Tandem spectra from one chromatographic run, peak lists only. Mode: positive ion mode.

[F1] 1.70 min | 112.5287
75.011	65
84.016	285
90.015	133
93.021	999
99.021	561
103.022	31

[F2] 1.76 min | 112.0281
81.010	31
84.016	271
90.015	102
93.020	972
99.020	417
102.025	35
112.028	999

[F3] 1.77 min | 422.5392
98.975	216
131.000	999
149.010	530
167.025	602
175.990	160
190.974	180
232.110	180
246.913	273
247.936	180
252.932	206
265.997	180
329.029	170
329.955	252
332.947	335
333.948	273
347.993	196
369.060	273
376.700	180
376.755	227
376.948	232
377.018	886
403.066	160

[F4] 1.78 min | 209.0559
83.050	88
97.059	59
105.012	64
114.021	96
117.012	56
123.022	109
124.087	83
125.001	72
135.023	440
153.032	72
161.042	48
163.017	59
173.044	160
191.023	59
191.052	53
209.059	999

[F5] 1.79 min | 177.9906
91.053	273
98.976	256
112.029	205
115.953	188
119.050	999
125.019	461
130.824	401
132.062	231
142.060	239
146.042	205
149.012	658
150.014	222
155.033	376
158.976	154
163.024	188
164.980	222
167.023	470
175.975	137

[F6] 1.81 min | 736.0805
115.035	92
259.155	31
622.036	94
644.012	999
645.016	217
646.007	41

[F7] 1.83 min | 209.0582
84.014	54
97.936	54
115.040	67
116.020	56
116.037	42
117.005	63
119.047	31
123.042	54
125.001	36
135.023	153
139.036	42
148.041	36
150.044	52
161.036	173
162.055	163
162.090	56
162.993	36
170.988	94
173.036	56
190.095	65
195.090	46
209.059	999

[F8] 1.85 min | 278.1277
120.079	117
126.976	89
130.004	84
130.953	135
132.079	117
166.981	126
188.074	93
188.923	79
193.074	219
198.095	182
202.961	229
203.023	103
207.112	107
209.081	107
213.109	89
233.109	103
243.114	98
258.049	126
259.112	999
260.096	107
271.096	107
276.110	224

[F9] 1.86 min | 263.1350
76.040	33
86.093	43
112.087	33
130.997	36
149.023	30
159.081	36
167.193	39
171.110	36
173.044	45
179.045	31
189.103	33
196.978	47
207.887	30
216.072	34
218.117	47
231.134	49
241.083	47
251.294	45
261.053	58
261.130	999
263.135	304

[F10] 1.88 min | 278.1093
102.056	234
109.103	266
113.025	308
114.057	298
135.965	223
163.054	202
163.975	234
166.945	234
167.022	223
184.946	213
207.055	266
210.121	202
219.102	351
227.002	255
234.016	202
239.019	255
240.041	287
248.025	266
250.007	361
259.116	861
276.115	999
276.173	510

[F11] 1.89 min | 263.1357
261.130	999
263.133	352

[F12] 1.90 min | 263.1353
261.130	999
263.137	250

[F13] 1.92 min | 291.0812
84.047	100
84.077	113
98.068	110
131.000	106
134.093	87
147.179	103
150.028	119
155.984	81
156.071	113
158.026	87
169.021	87
170.047	93
188.133	93
195.012	119
207.043	110
213.920	129
222.132	110
248.102	93
275.110	90
289.087	886
289.166	87
291.082	999

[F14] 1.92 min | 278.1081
115.020	101
120.077	82
126.029	138
149.113	94
153.018	94
158.028	107
161.098	82
166.980	119
173.028	85
185.011	101
189.024	116
205.061	145
217.168	85
218.051	88
218.111	242
219.114	107
233.290	88
250.124	79
259.116	198
262.066	79
275.110	113
276.115	999

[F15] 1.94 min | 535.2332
225.076	35
232.069	31
259.049	32
261.131	220
278.149	31
290.083	36
291.330	36
297.091	999
298.096	102
521.259	38

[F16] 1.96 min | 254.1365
87.045	266
89.058	966
103.037	573
103.075	47
107.072	82
121.017	50
121.032	50
121.047	72
121.087	307
131.068	124
133.086	865
147.062	169
151.096	193
163.100	68
177.078	45
177.110	114
195.119	48
207.122	342
222.135	47
235.118	176
239.115	60
239.148	999

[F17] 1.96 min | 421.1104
93.047	90
98.975	129
126.056	90
131.003	253
133.084	83
149.011	552
167.023	197
177.113	100
192.196	92
232.913	80
244.930	92
246.919	102
247.022	78
290.927	202
307.076	95
376.691	80
376.972	102
377.015	999
386.013	114
406.110	87
419.076	78
421.111	909

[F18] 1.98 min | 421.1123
98.978	63
110.058	63
131.000	179
140.069	94
149.010	290
167.019	127
169.017	69
182.022	67
182.975	60
247.934	86
255.003	81
280.108	104
287.945	81
290.925	75
307.025	75
326.949	92
371.777	63
377.013	269
385.148	69
393.971	69
397.039	71
421.112	999

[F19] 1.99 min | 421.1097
131.001	97
149.012	235
164.955	51
167.029	89
183.063	54
209.090	52
212.122	49
242.123	60
245.935	57
247.934	125
250.912	52
251.100	86
269.940	119
299.094	51
327.362	65
341.120	59
345.021	51
376.733	78
377.006	122
393.961	62
419.221	52
421.109	999

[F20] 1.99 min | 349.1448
96.067	91
120.082	62
133.054	66
143.045	71
161.019	84
166.036	75
184.983	60
201.123	64
213.989	82
226.085	75
226.136	71
253.009	62
253.202	73
257.107	75
259.028	86
269.033	66
275.107	208
303.183	64
308.000	66
329.058	82
347.134	73
349.144	999

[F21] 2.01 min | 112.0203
75.011	88
84.016	246
90.014	142
93.021	999
99.021	340
103.022	59
106.027	60

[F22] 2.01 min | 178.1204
112.030	71
112.991	69
119.001	48
119.051	265
131.000	117
137.018	56
140.033	79
149.008	181
158.026	76
167.020	66
172.999	76
178.124	999

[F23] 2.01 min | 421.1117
131.002	150
149.010	122
167.024	66
204.977	66
211.068	58
211.907	58
212.916	55
228.975	68
232.921	84
239.078	65
245.935	68
246.919	60
247.929	57
287.859	54
318.159	58
347.030	65
377.009	181
386.019	114
393.416	52
401.212	57
419.153	93
421.112	999

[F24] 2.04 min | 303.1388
89.061	78
130.079	123
141.050	99
154.942	91
155.074	67
159.121	64
169.099	64
184.991	67
197.080	91
200.181	83
201.134	88
209.061	297
219.126	78
224.060	182
247.088	91
258.134	131
261.298	91
264.102	110
283.064	86
287.114	94
292.113	67
303.143	999

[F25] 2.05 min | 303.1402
86.060	61
86.100	67
112.111	54
147.051	59
148.094	54
155.059	69
169.045	65
171.102	94
185.164	59
195.069	90
205.027	59
217.114	63
223.006	61
243.075	61
254.000	59
260.072	59
271.086	69
283.075	67
294.901	71
301.080	109
301.127	65
303.142	999

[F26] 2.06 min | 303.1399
158.113	91
170.994	47
176.072	42
181.065	39
189.120	81
190.121	52
203.100	42
209.073	37
212.069	64
213.067	42
214.045	44
227.075	55
243.078	37
253.903	44
283.055	42
284.162	47
285.080	59
291.013	44
293.124	52
301.097	44
301.139	80
303.140	999

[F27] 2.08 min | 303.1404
83.013	33
112.028	67
130.084	28
134.061	38
143.027	37
158.117	32
173.038	31
175.115	27
178.107	30
179.005	31
204.020	31
209.062	30
210.067	62
241.095	27
252.030	38
266.105	48
267.104	48
271.077	35
283.073	34
292.689	53
294.126	32
303.141	999

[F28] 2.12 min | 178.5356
84.078	410
119.045	999
126.042	392
131.003	392
131.074	482
133.028	785
141.934	446
147.980	500
149.012	963
158.052	535
160.097	500
164.985	571
167.029	375
169.105	624

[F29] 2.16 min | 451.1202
81.035	43
116.073	70
136.114	45
158.094	40
182.027	56
207.053	45
242.069	49
253.079	52
303.163	45
314.047	82
319.024	45
329.062	45
331.176	117
338.012	59
347.180	45
360.005	42
371.166	61
403.104	52
410.988	42
448.172	103
449.200	63
451.120	999

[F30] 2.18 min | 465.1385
91.052	53
136.070	52
151.948	62
163.062	57
184.077	59
188.070	55
219.075	60
221.120	91
253.023	57
271.116	60
351.871	59
355.026	53
373.116	55
381.080	60
383.877	62
439.889	53
444.121	57
447.226	76
462.080	64
462.171	95
463.197	71
465.140	999

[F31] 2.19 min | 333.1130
132.036	62
137.063	70
164.025	60
169.001	58
169.073	54
173.078	74
177.990	54
187.143	60
188.077	64
192.921	72
204.007	74
212.936	74
217.138	56
218.076	100
223.113	58
248.040	64
272.122	68
284.104	70
307.166	68
314.033	62
320.113	70
333.116	999

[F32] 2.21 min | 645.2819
112.108	68
176.045	65
208.060	83
237.095	74
305.155	999
306.155	189
307.163	63
308.166	63
314.079	65
388.063	77
391.051	106
415.829	104
477.114	72
481.213	101
488.755	83
497.069	83
588.569	65
613.144	88
615.722	77
627.263	65
642.361	77
642.553	70

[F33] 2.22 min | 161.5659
84.011	60
97.022	63
100.990	116
113.035	143
116.964	60
117.039	75
118.999	178
126.042	407
128.097	88
135.047	201
139.051	999
141.047	75
148.058	494

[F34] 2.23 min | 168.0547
84.960	102
100.030	49
102.964	41
104.983	39
122.009	57
122.035	63
126.045	199
129.031	62
130.062	60
135.047	62
139.049	75
139.090	47
142.037	44
145.019	36
148.057	50
155.047	54
168.053	999

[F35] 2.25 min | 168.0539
89.059	57
121.013	81
123.014	54
125.094	60
134.023	84
142.039	73
143.997	57
147.034	57
148.035	81
148.066	125
149.011	92
168.055	999

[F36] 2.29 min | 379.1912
84.082	94
86.100	133
88.045	70
90.058	54
166.095	67
175.038	65
178.081	50
180.152	58
199.039	63
199.143	77
231.100	67
275.031	59
279.069	70
295.148	67
314.019	68
316.987	85
361.147	293
372.167	59
377.150	146
377.174	124
377.667	63
379.195	999

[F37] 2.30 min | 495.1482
110.073	44
147.079	44
166.053	46
204.087	37
219.070	37
233.949	39
247.172	35
259.055	35
331.174	38
362.385	36
370.680	53
375.198	108
401.075	41
401.143	41
415.196	60
417.202	41
458.151	67
465.792	36
475.159	42
479.230	60
493.165	56
495.149	999

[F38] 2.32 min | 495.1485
142.936	27
201.119	42
208.009	20
217.108	20
224.051	18
239.086	24
247.077	18
329.112	23
359.268	22
362.179	18
375.199	133
391.185	17
395.019	20
395.971	17
406.166	23
415.200	22
447.702	17
465.651	17
477.195	20
492.727	17
493.195	43
495.149	999

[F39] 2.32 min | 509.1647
125.048	21
145.048	22
179.157	24
180.055	24
195.055	59
239.094	31
243.120	29
273.020	25
276.982	23
327.077	24
327.137	22
340.056	28
358.008	28
380.183	26
389.153	24
424.099	35
426.153	27
429.172	37
489.178	23
506.105	30
506.148	24
509.164	999

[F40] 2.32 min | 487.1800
147.115	74
147.825	79
167.141	70
187.120	88
207.054	105
216.133	79
251.078	107
252.792	88
277.097	128
279.028	74
292.093	79
376.681	72
393.210	999
394.211	177
395.200	74
409.174	455
410.179	102
423.229	100
456.120	79
471.110	77
485.067	81
487.185	555

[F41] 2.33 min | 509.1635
102.055	71
164.066	39
166.057	39
177.060	55
195.060	37
220.012	39
239.084	109
288.084	37
299.978	37
337.284	41
357.103	49
371.224	51
403.957	41
414.165	37
429.167	51
430.162	37
432.079	37
457.907	40
489.180	40
494.972	51
507.226	49
509.162	999

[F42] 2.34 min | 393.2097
125.989	67
126.089	69
139.060	113
164.107	78
179.029	71
184.061	71
205.054	67
216.105	78
256.113	76
269.906	90
303.001	78
317.108	73
318.147	69
347.071	73
348.179	78
372.179	69
375.157	69
376.203	73
377.170	69
391.155	85
391.205	99
393.207	999

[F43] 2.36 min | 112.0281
75.010	32
75.044	34
84.016	310
90.013	55
93.020	979
99.020	410
102.026	45
106.029	73
112.028	999

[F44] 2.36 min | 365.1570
319.135	46
363.162	809
365.157	999

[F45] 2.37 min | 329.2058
89.060	896
90.064	58
133.085	999
134.089	104
177.111	425
178.115	65
221.138	83
239.147	81
283.174	76
327.200	932
329.206	45

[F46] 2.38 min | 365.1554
305.157	102
363.161	966
365.157	999

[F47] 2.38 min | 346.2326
89.060	512
90.063	41
133.086	476
134.089	57
177.111	193
183.077	154
221.138	46
239.148	36
283.174	39
327.200	999
328.204	302
329.207	50
344.228	49

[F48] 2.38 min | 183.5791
93.053	54
99.874	47
100.993	57
117.041	88
126.042	164
139.052	274
143.000	51
145.017	127
147.056	36
148.058	69
161.064	999
163.029	98
181.043	64

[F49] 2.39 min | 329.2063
89.060	872
90.063	47
133.085	999
134.090	103
177.111	409
178.114	58
221.137	83
239.149	81
283.174	79
327.200	914
329.205	36

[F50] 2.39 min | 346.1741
89.060	493
133.085	456
134.088	44
177.111	179
178.115	34
183.078	69
221.137	38
239.148	47
283.174	39
327.200	999
328.204	301
329.206	49
344.227	54

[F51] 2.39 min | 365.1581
305.155	129
363.162	999
365.158	189

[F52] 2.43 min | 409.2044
86.093	37
120.086	27
130.080	24
151.072	21
157.070	22
188.085	22
202.130	21
203.068	22
247.100	22
249.152	26
265.068	28
295.169	22
303.118	24
321.235	25
352.151	24
388.868	27
391.043	25
391.196	416
392.193	90
407.155	32
407.187	157
409.202	999

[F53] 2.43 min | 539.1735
110.071	16
116.070	19
198.080	17
230.111	17
239.091	34
255.170	25
378.979	18
397.106	18
409.067	17
411.752	23
419.225	120
420.221	22
428.186	16
439.234	37
450.208	16
474.568	18
490.090	18
491.265	16
528.017	19
537.126	19
537.207	41
539.172	999

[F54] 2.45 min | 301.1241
86.095	77
100.073	45
110.021	40
128.077	67
143.116	118
167.019	46
171.115	51
181.138	49
198.054	40
204.117	44
209.090	59
219.092	37
223.134	51
233.125	62
243.775	47
263.153	37
282.129	44
282.183	58
284.180	42
299.150	50
299.251	45
301.127	999

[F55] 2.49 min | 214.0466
81.036	79
90.081	86
99.041	41
113.058	57
114.027	45
116.961	104
121.013	59
132.961	52
136.073	59
143.001	48
146.059	100
147.035	73
148.038	50
160.041	84
164.086	52
167.157	64
190.108	59
191.062	66
197.082	50
205.017	77
206.997	57
214.045	999

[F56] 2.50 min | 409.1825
407.187	584
409.182	999

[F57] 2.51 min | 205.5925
111.128	35
112.020	39
121.035	33
125.100	38
139.049	82
145.017	108
148.056	178
161.065	663
163.027	197
174.065	31
181.037	130
183.077	999
185.074	41
187.027	31
189.046	71

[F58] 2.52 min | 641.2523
89.060	199
133.085	246
156.011	124
177.111	119
271.031	140
371.227	999
372.230	170
373.234	32

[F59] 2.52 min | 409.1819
349.182	115
407.188	999
409.184	850

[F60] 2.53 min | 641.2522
89.060	167
133.085	247
156.011	120
177.111	127
271.031	148
371.227	999
372.230	156
373.230	30

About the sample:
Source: Homo sapiens
Mass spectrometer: maXis impact HD
Extract: 90% ethanol-water
Material: stool (fecal swab)
Method: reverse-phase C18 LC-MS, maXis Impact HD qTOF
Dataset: American Gut Phase 1 - Metabolomics
Keywords: human, stool, fecal, metabolome
